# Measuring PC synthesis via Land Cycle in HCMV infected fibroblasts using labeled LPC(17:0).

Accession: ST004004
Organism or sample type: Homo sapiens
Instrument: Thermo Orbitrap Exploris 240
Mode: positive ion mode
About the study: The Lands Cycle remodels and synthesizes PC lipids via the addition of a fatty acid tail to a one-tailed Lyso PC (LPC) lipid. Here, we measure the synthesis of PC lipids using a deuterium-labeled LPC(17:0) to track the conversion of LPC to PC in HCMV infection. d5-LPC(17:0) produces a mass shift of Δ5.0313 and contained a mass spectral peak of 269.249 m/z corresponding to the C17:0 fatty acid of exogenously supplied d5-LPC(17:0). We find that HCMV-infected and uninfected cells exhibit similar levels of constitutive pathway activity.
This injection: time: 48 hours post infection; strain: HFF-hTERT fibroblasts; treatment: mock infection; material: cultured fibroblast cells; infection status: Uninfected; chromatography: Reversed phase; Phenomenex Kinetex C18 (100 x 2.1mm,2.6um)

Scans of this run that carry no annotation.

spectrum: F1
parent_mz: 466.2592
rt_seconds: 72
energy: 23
data:
- mz: 220.2451
  intensity: 100
- mz: 300.7388
  intensity: 98
- mz: 319.9026
  intensity: 85
- mz: 102.0699
  intensity: 83
- mz: 111.0476
  intensity: 82
- mz: 119.9046
  intensity: 80
- mz: 169.8681
  intensity: 80

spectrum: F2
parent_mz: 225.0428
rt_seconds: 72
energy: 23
data:
- mz: 225.0428
  intensity: 100
- mz: 77.8897
  intensity: 25
- mz: 127.0144
  intensity: 25
- mz: 93.1288
  intensity: 24
- mz: 76.0312
  intensity: 23
- mz: 115.0823
  intensity: 22
- mz: 59.0382
  intensity: 21
- mz: 53.0359
  intensity: 21

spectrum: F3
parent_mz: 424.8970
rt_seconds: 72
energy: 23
data:
- mz: 126.9512
  intensity: 100
- mz: 422.7934
  intensity: 97
- mz: 179.1570
  intensity: 91
- mz: 168.1873
  intensity: 88
- mz: 405.4141
  intensity: 87
- mz: 235.9388
  intensity: 85
- mz: 248.1024
  intensity: 83

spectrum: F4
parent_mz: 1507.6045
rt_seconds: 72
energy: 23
data:
- mz: 1343.3669
  intensity: 100
- mz: 359.6751
  intensity: 91
- mz: 1409.3384
  intensity: 81
- mz: 560.0945
  intensity: 81
- mz: 1122.9417
  intensity: 79
- mz: 508.5716
  intensity: 77
- mz: 246.3965
  intensity: 76
- mz: 470.1585
  intensity: 76
- mz: 506.5618
  intensity: 76
- mz: 1206.8107
  intensity: 75

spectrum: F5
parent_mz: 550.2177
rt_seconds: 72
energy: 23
data:
- mz: 521.2618
  intensity: 100
- mz: 108.8620
  intensity: 100
- mz: 341.9853
  intensity: 82
- mz: 158.0798
  intensity: 79
- mz: 215.1893
  intensity: 78
- mz: 74.0257
  intensity: 78

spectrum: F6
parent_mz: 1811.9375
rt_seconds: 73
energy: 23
data:
- mz: 1645.9639
  intensity: 100
- mz: 1405.3776
  intensity: 96
- mz: 788.7938
  intensity: 96
- mz: 232.7781
  intensity: 92
- mz: 954.1020
  intensity: 88
- mz: 229.7913
  intensity: 81

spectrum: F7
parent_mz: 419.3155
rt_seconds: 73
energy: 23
data:
- mz: 272.1767
  intensity: 100
- mz: 129.0536
  intensity: 95
- mz: 160.0953
  intensity: 87
- mz: 187.9267
  intensity: 84

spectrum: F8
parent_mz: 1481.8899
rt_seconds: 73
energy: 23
data:
- mz: 316.3231
  intensity: 100
- mz: 1347.4691
  intensity: 99
- mz: 454.9503
  intensity: 97
- mz: 200.0794
  intensity: 97
- mz: 357.1106
  intensity: 96
- mz: 321.3013
  intensity: 91

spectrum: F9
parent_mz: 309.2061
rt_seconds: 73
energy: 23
data:
- mz: 166.0679
  intensity: 100
- mz: 86.9169
  intensity: 100
- mz: 119.8503
  intensity: 96
- mz: 295.1284
  intensity: 89

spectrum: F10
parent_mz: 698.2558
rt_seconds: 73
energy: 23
data:
- mz: 239.0952
  intensity: 100
- mz: 221.0845
  intensity: 70
- mz: 295.1020
  intensity: 68
- mz: 369.1211
  intensity: 66
- mz: 633.8743
  intensity: 54
- mz: 309.0989
  intensity: 44
- mz: 300.8321
  intensity: 41
- mz: 97.0742
  intensity: 40

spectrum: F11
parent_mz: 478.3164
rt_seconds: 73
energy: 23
data:
- mz: 73.0884
  intensity: 100
- mz: 246.2131
  intensity: 89
- mz: 219.1708
  intensity: 87
- mz: 183.8984
  intensity: 82

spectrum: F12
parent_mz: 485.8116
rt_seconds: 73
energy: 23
data:
- mz: 133.8658
  intensity: 100
- mz: 143.3322
  intensity: 96
- mz: 143.1120
  intensity: 84
- mz: 103.0110
  intensity: 79
- mz: 51.7492
  intensity: 79
- mz: 72.2227
  intensity: 78
- mz: 133.5418
  intensity: 78
- mz: 414.5985
  intensity: 76
- mz: 71.2247
  intensity: 70

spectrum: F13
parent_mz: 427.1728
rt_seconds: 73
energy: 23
data:
- mz: 427.1722
  intensity: 100
- mz: 202.0657
  intensity: 31
- mz: 65.9213
  intensity: 20
- mz: 251.2690
  intensity: 20
- mz: 307.7731
  intensity: 19
- mz: 83.0271
  intensity: 18
- mz: 400.0330
  intensity: 17

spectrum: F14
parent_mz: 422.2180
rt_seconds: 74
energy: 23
data:
- mz: 104.0183
  intensity: 100
- mz: 200.1600
  intensity: 97
- mz: 363.1406
  intensity: 97
- mz: 200.8465
  intensity: 94
- mz: 255.9683
  intensity: 92
- mz: 117.9250
  intensity: 89
- mz: 77.0244
  intensity: 88

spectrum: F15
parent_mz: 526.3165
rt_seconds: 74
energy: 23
data:
- mz: 222.7940
  intensity: 100
- mz: 101.9415
  intensity: 93
- mz: 252.8621
  intensity: 92
- mz: 94.9170
  intensity: 89
- mz: 98.0631
  intensity: 81
- mz: 367.2511
  intensity: 76

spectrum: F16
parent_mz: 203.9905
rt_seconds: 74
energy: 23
data:
- mz: 203.9905
  intensity: 100
- mz: 72.9782
  intensity: 15
- mz: 136.0312
  intensity: 15
- mz: 172.1127
  intensity: 14
- mz: 112.1463
  intensity: 14
- mz: 183.8418
  intensity: 13

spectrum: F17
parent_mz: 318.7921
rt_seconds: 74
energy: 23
data:
- mz: 96.5142
  intensity: 100
- mz: 105.4240
  intensity: 94
- mz: 92.7019
  intensity: 93
- mz: 117.7169
  intensity: 88
- mz: 116.7104
  intensity: 85
- mz: 219.3548
  intensity: 84
- mz: 151.2302
  intensity: 83
- mz: 163.0493
  intensity: 83
- mz: 63.4425
  intensity: 79
- mz: 66.2911
  intensity: 79

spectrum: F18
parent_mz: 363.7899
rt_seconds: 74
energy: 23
data:
- mz: 295.0531
  intensity: 100
- mz: 141.1034
  intensity: 100
- mz: 107.0126
  intensity: 98
- mz: 84.9718
  intensity: 91
- mz: 295.0981
  intensity: 86

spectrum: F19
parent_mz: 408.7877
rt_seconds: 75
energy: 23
data:
- mz: 318.7906
  intensity: 100
- mz: 182.0364
  intensity: 75
- mz: 292.1239
  intensity: 67
- mz: 119.8629
  intensity: 65
- mz: 162.1182
  intensity: 57

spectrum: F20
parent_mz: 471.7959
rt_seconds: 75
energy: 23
data:
- mz: 177.8588
  intensity: 100
- mz: 188.1686
  intensity: 100
- mz: 363.8641
  intensity: 98
- mz: 73.1058
  intensity: 94
- mz: 190.7761
  intensity: 91
- mz: 94.0128
  intensity: 86
- mz: 105.0243
  intensity: 82

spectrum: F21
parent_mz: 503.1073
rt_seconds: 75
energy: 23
data:
- mz: 299.0609
  intensity: 100
- mz: 415.0363
  intensity: 61
- mz: 167.0559
  intensity: 36
- mz: 359.0277
  intensity: 32
- mz: 324.2344
  intensity: 22
- mz: 281.0509
  intensity: 22
- mz: 496.2553
  intensity: 20
- mz: 430.0726
  intensity: 20
- mz: 57.9379
  intensity: 20
- mz: 243.0724
  intensity: 18

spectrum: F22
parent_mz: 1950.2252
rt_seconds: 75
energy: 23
data:
- mz: 202.0888
  intensity: 100
- mz: 960.9026
  intensity: 66
- mz: 384.8882
  intensity: 60
- mz: 642.2480
  intensity: 54
- mz: 328.0723
  intensity: 54

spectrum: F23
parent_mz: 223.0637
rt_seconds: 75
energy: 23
data:
- mz: 223.0637
  intensity: 100
- mz: 98.9670
  intensity: 13
- mz: 58.9940
  intensity: 13
- mz: 145.8367
  intensity: 13
- mz: 83.9742
  intensity: 12
- mz: 121.9016
  intensity: 12
- mz: 130.9193
  intensity: 12
- mz: 99.0631
  intensity: 12
- mz: 61.9620
  intensity: 11
- mz: 140.0861
  intensity: 11

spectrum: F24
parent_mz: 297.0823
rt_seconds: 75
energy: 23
data:
- mz: 88.9780
  intensity: 100
- mz: 152.9522
  intensity: 89
- mz: 126.0497
  intensity: 78
- mz: 295.0095
  intensity: 67

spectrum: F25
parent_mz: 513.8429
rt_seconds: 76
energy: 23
data:
- mz: 239.0172
  intensity: 100
- mz: 69.8799
  intensity: 79
- mz: 61.8985
  intensity: 79
- mz: 314.7544
  intensity: 76
- mz: 335.3480
  intensity: 76

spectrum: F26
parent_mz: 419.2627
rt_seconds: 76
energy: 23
data:
- mz: 162.5165
  intensity: 100
- mz: 88.9783
  intensity: 100
- mz: 108.8329
  intensity: 94
- mz: 67.7718
  intensity: 88
- mz: 54.1271
  intensity: 88
- mz: 154.3223
  intensity: 84
- mz: 108.0987
  intensity: 84
- mz: 112.5889
  intensity: 83
- mz: 152.5460
  intensity: 82
- mz: 164.8249
  intensity: 81

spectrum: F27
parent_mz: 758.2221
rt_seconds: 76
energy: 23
data:
- mz: 299.0616
  intensity: 100
- mz: 429.0885
  intensity: 47
- mz: 503.1064
  intensity: 47
- mz: 415.0359
  intensity: 32
- mz: 281.0508
  intensity: 28
- mz: 359.0286
  intensity: 28
- mz: 355.0693
  intensity: 27
- mz: 239.0951
  intensity: 21
- mz: 225.0433
  intensity: 12
- mz: 221.0849
  intensity: 11

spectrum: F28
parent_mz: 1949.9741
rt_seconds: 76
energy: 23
data:
- mz: 1273.4620
  intensity: 100
- mz: 232.2079
  intensity: 93
- mz: 700.7407
  intensity: 91
- mz: 207.4734
  intensity: 84
- mz: 170.6958
  intensity: 81
- mz: 867.0439
  intensity: 80
- mz: 268.9162
  intensity: 78
- mz: 167.6643
  intensity: 74

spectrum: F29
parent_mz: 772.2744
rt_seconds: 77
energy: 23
data:
- mz: 217.5043
  intensity: 100
- mz: 291.9613
  intensity: 97
- mz: 98.2404
  intensity: 88
- mz: 135.3644
  intensity: 86
- mz: 112.7555
  intensity: 85
- mz: 147.4346
  intensity: 85
- mz: 165.2919
  intensity: 85
- mz: 113.6950
  intensity: 80

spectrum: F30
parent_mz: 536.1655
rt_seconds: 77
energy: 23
data:
- mz: 299.0614
  intensity: 100
- mz: 415.0367
  intensity: 47
- mz: 281.0504
  intensity: 32
- mz: 510.6887
  intensity: 27
- mz: 300.6758
  intensity: 23
- mz: 444.9731
  intensity: 23
- mz: 83.9067
  intensity: 23
- mz: 261.2713
  intensity: 21

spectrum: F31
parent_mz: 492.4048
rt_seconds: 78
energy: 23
data:
- mz: 450.2605
  intensity: 100
- mz: 120.0997
  intensity: 86
- mz: 292.9334
  intensity: 86
- mz: 325.8946
  intensity: 85
- mz: 102.0674
  intensity: 74
- mz: 168.1295
  intensity: 68
- mz: 148.1290
  intensity: 64

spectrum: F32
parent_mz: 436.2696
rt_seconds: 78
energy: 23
data:
- mz: 199.1241
  intensity: 100
- mz: 68.0463
  intensity: 97
- mz: 74.8780
  intensity: 92
- mz: 242.0159
  intensity: 90
- mz: 64.9083
  intensity: 86

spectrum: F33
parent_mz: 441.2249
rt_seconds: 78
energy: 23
data:
- mz: 441.2248
  intensity: 100
- mz: 174.0266
  intensity: 5
- mz: 344.3561
  intensity: 5
- mz: 263.1137
  intensity: 4

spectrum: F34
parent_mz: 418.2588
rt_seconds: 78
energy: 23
data:
- mz: 89.5862
  intensity: 100
- mz: 209.1817
  intensity: 89
- mz: 400.5101
  intensity: 88
- mz: 74.2628
  intensity: 87
- mz: 61.8995
  intensity: 79
- mz: 140.7774
  intensity: 78
- mz: 159.8716
  intensity: 76

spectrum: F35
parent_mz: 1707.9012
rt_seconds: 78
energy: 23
data:
- mz: 363.5031
  intensity: 100
- mz: 188.2596
  intensity: 98
- mz: 660.9046
  intensity: 90
- mz: 168.4373
  intensity: 86

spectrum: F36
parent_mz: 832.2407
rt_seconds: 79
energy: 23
data:
- mz: 355.0701
  intensity: 100
- mz: 299.0624
  intensity: 36
- mz: 239.0957
  intensity: 25
- mz: 415.0373
  intensity: 18
- mz: 202.0657
  intensity: 15
- mz: 281.0536
  intensity: 13
- mz: 107.9670
  intensity: 12
- mz: 429.0878
  intensity: 11
- mz: 570.8454
  intensity: 10
- mz: 434.1311
  intensity: 9

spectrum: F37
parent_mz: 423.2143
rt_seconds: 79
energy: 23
data:
- mz: 423.2142
  intensity: 100
- mz: 50.9096
  intensity: 9
- mz: 363.7904
  intensity: 9
- mz: 229.7562
  intensity: 9
- mz: 128.8613
  intensity: 8
- mz: 53.8984
  intensity: 8
- mz: 174.8182
  intensity: 8
- mz: 389.2469
  intensity: 8

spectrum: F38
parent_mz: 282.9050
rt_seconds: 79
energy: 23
data:
- mz: 92.1290
  intensity: 100
- mz: 215.8146
  intensity: 96
- mz: 81.9856
  intensity: 95

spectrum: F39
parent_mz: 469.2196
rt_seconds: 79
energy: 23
data:
- mz: 469.2203
  intensity: 100
- mz: 202.0655
  intensity: 43
- mz: 458.2300
  intensity: 27
- mz: 361.2682
  intensity: 25
- mz: 281.0175
  intensity: 25
- mz: 54.9936
  intensity: 24
- mz: 199.8649
  intensity: 23
- mz: 397.0374
  intensity: 23

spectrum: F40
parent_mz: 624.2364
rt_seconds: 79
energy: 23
data:
- mz: 221.0853
  intensity: 100
- mz: 318.2794
  intensity: 83
- mz: 444.0061
  intensity: 81
- mz: 104.0279
  intensity: 81
- mz: 216.2602
  intensity: 79
- mz: 242.1305
  intensity: 77
- mz: 129.1090
  intensity: 75

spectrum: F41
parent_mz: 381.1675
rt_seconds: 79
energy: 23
data:
- mz: 381.1666
  intensity: 100
- mz: 347.0345
  intensity: 7
- mz: 266.7007
  intensity: 6
- mz: 156.8942
  intensity: 6
- mz: 197.9655
  intensity: 6
- mz: 142.1520
  intensity: 6
- mz: 72.9321
  intensity: 6

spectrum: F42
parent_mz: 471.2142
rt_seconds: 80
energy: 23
data:
- mz: 471.2121
  intensity: 100
- mz: 202.9808
  intensity: 27
- mz: 408.7611
  intensity: 25
- mz: 248.9133
  intensity: 24
- mz: 175.2075
  intensity: 23
- mz: 91.9129
  intensity: 22
- mz: 103.0450
  intensity: 22

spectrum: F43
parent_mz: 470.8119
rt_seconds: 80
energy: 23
data:
- mz: 123.8718
  intensity: 100
- mz: 322.1604
  intensity: 100
- mz: 355.0922
  intensity: 97
- mz: 307.8380
  intensity: 94

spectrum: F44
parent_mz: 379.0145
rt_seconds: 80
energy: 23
data:
- mz: 299.3448
  intensity: 100
- mz: 359.0333
  intensity: 93
- mz: 198.9892
  intensity: 92
- mz: 60.9863
  intensity: 83
- mz: 57.0767
  intensity: 81
- mz: 62.0286
  intensity: 77
- mz: 239.1812
  intensity: 74

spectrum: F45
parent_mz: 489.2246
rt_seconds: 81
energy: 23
data:
- mz: 489.2260
  intensity: 100
- mz: 64.9775
  intensity: 13
- mz: 308.1479
  intensity: 9
- mz: 418.9976
  intensity: 9
- mz: 421.4897
  intensity: 9
- mz: 372.6766
  intensity: 9
- mz: 188.9715
  intensity: 9
- mz: 55.0562
  intensity: 8
- mz: 152.0859
  intensity: 8
- mz: 228.0288
  intensity: 8

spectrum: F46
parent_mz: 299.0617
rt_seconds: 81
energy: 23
data:
- mz: 299.0617
  intensity: 100
- mz: 64.9004
  intensity: 67
- mz: 258.3198
  intensity: 57

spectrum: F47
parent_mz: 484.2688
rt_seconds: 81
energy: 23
data:
- mz: 484.2748
  intensity: 100
- mz: 53.9900
  intensity: 45
- mz: 299.0415
  intensity: 37
- mz: 191.8552
  intensity: 36
- mz: 251.8779
  intensity: 36
- mz: 75.0101
  intensity: 34
- mz: 75.9799
  intensity: 34

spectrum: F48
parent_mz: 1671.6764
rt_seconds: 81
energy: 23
data:
- mz: 630.7401
  intensity: 100
- mz: 1651.7681
  intensity: 99
- mz: 1579.1511
  intensity: 95
- mz: 1548.7245
  intensity: 94
- mz: 289.1543
  intensity: 77
- mz: 704.8192
  intensity: 77
- mz: 163.4519
  intensity: 76
- mz: 326.8145
  intensity: 72
- mz: 287.9685
  intensity: 70
- mz: 185.5685
  intensity: 70

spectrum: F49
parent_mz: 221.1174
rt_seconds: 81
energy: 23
data:
- mz: 221.1172
  intensity: 100
- mz: 90.9766
  intensity: 22
- mz: 83.0204
  intensity: 7
- mz: 62.9930
  intensity: 6
- mz: 84.8740
  intensity: 5
- mz: 106.0980
  intensity: 5

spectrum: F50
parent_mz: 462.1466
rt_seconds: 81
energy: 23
data:
- mz: 240.0125
  intensity: 100
- mz: 199.1529
  intensity: 88
- mz: 95.5110
  intensity: 86
- mz: 100.9806
  intensity: 81
- mz: 208.4259
  intensity: 81

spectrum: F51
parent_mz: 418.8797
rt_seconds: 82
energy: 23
data:
- mz: 94.0794
  intensity: 100
- mz: 164.1435
  intensity: 87
- mz: 104.0387
  intensity: 85
- mz: 51.9728
  intensity: 84
- mz: 115.0150
  intensity: 77

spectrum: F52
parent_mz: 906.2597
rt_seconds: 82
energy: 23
data:
- mz: 355.0715
  intensity: 100
- mz: 429.0893
  intensity: 77
- mz: 336.6791
  intensity: 35
- mz: 326.8110
  intensity: 34
- mz: 731.2808
  intensity: 32

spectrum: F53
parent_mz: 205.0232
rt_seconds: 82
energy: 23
data:
- mz: 205.0233
  intensity: 100
- mz: 88.9780
  intensity: 14
- mz: 143.0201
  intensity: 10

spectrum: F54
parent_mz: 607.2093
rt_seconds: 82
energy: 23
data:
- mz: 164.9133
  intensity: 100
- mz: 97.3330
  intensity: 97
- mz: 348.3098
  intensity: 91
- mz: 71.1984
  intensity: 89
- mz: 154.6602
  intensity: 86
- mz: 66.7504
  intensity: 85
- mz: 137.2914
  intensity: 84
- mz: 134.3918
  intensity: 76

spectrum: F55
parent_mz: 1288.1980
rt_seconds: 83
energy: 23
data:
- mz: 982.1827
  intensity: 100
- mz: 415.7407
  intensity: 98
- mz: 308.2107
  intensity: 97
- mz: 793.1214
  intensity: 95

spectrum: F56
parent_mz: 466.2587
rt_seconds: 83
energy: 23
data:
- mz: 154.4111
  intensity: 100
- mz: 279.5159
  intensity: 98
- mz: 108.2650
  intensity: 94
- mz: 141.4881
  intensity: 88

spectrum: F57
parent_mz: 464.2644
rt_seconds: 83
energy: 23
data:
- mz: 211.0045
  intensity: 100
- mz: 123.9564
  intensity: 95
- mz: 101.9937
  intensity: 94
- mz: 145.1053
  intensity: 89
- mz: 374.6846
  intensity: 85

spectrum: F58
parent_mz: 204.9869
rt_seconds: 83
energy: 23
data:
- mz: 204.9868
  intensity: 100
- mz: 88.9782
  intensity: 22
- mz: 58.0542
  intensity: 10
- mz: 108.0510
  intensity: 10

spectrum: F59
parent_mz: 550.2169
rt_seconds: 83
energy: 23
data:
- mz: 65.3156
  intensity: 100
- mz: 137.5796
  intensity: 94
- mz: 181.9036
  intensity: 87
- mz: 89.3465
  intensity: 87
- mz: 161.3456
  intensity: 84
- mz: 91.1469
  intensity: 79
- mz: 323.5433
  intensity: 77
- mz: 168.2813
  intensity: 76
- mz: 62.6429
  intensity: 75

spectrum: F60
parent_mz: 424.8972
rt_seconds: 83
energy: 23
data:
- mz: 108.0701
  intensity: 100
- mz: 235.0321
  intensity: 98
- mz: 261.9346
  intensity: 92
- mz: 198.9747
  intensity: 90
- mz: 90.9264
  intensity: 87
- mz: 113.9573
  intensity: 84
- mz: 262.2547
  intensity: 81
